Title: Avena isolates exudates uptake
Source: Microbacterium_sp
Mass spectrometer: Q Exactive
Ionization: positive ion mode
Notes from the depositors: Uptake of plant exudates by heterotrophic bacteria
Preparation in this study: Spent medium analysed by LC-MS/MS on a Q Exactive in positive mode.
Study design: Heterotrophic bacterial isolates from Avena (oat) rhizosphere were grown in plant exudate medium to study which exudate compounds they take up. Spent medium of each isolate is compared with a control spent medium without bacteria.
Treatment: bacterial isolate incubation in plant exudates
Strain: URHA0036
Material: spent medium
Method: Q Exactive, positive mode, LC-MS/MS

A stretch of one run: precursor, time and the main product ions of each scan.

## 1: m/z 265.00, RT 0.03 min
223.9776 449
241.9883 999
256.0041 353

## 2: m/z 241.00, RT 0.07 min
73.0296 71
106.0219 62
130.0643 71
156.9862 66
212.8933 93
213.9933 999
223.9778 574
231.0391 70
232.0037 738

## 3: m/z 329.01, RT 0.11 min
98.9850 999
108.9187 26
125.1351 24
174.9933 295
176.9901 123
202.8009 25
224.2848 25
250.9997 43
252.9982 104
329.0063 29

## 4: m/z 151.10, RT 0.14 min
56.8903 150
59.0740 386
89.0607 999

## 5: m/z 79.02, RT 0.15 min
61.0118 219
62.0197 48
62.9910 22
63.9989 729
79.0222 999

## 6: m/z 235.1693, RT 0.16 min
112.1165 34
143.8569 34
144.9941 54
179.1068 152
235.1701 999

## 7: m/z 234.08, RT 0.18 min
88.0223 81
112.0742 176
120.8327 72
144.9933 866
234.0776 999

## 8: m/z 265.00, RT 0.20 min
223.9776 388
241.9883 999
256.0039 297

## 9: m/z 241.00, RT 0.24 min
213.9930 999
223.9780 470
232.0034 528

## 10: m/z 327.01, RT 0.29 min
98.9850 999
142.9238 33
174.9928 599
251.0009 169

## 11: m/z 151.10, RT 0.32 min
58.0663 301
59.0741 349
85.8668 186
89.0605 999

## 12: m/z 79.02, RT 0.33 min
61.0118 192
62.0196 27
62.9911 15
63.9988 701
66.9208 14
79.0222 999

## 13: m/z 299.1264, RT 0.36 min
52.0124 44
56.9661 44
57.0710 54
81.9831 55
130.9389 369
153.0150 54
187.0016 999
243.0648 108
272.1734 70

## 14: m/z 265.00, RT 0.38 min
196.9668 25
223.9776 429
241.9883 999
256.0039 289

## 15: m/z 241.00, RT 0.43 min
56.9988 62
213.9930 999
223.9769 645
232.0033 626

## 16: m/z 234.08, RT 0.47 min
111.9311 61
112.0741 75
127.1443 70
144.9936 772
192.8440 66
202.8972 72
234.0772 999

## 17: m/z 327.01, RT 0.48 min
70.9820 22
82.9871 23
92.8682 26
98.9850 999
174.9929 409
251.0005 162
317.3031 25

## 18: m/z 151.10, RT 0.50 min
58.0663 190
59.0741 397
89.0608 999
89.8792 227
122.0327 315

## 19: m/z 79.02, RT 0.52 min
61.0118 194
62.0196 52
62.9908 24
63.9988 650
79.0222 999

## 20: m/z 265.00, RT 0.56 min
223.9778 450
241.9885 999
256.0042 372

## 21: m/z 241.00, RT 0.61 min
54.9550 62
73.0295 87
141.8892 71
213.9935 999
219.9987 83
223.9778 596
232.0039 781

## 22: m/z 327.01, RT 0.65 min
64.9894 22
91.0078 25
98.9850 999
140.1815 29
174.9932 539
251.0010 152

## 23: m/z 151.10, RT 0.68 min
58.0663 242
59.0740 281
89.0608 999
122.8373 134
134.0610 154
136.0224 137

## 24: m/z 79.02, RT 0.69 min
61.0117 190
62.0195 31
62.9911 17
63.9989 656
79.0222 999

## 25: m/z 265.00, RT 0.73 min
223.9776 438
241.9883 999
256.0039 288

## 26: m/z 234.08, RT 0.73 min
104.1345 65
112.0739 108
144.9937 728
192.0737 75
234.0770 999

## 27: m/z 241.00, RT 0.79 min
93.0260 76
213.9931 999
223.9779 657
232.0044 712

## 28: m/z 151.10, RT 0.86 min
53.0447 142
55.9293 129
58.0662 339
59.0740 999
86.8853 158
89.0606 824

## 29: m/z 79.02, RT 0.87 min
61.0118 207
62.0195 59
63.9988 703
79.0222 999

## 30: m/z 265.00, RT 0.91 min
196.9669 24
223.9776 408
241.9884 999
256.0039 371
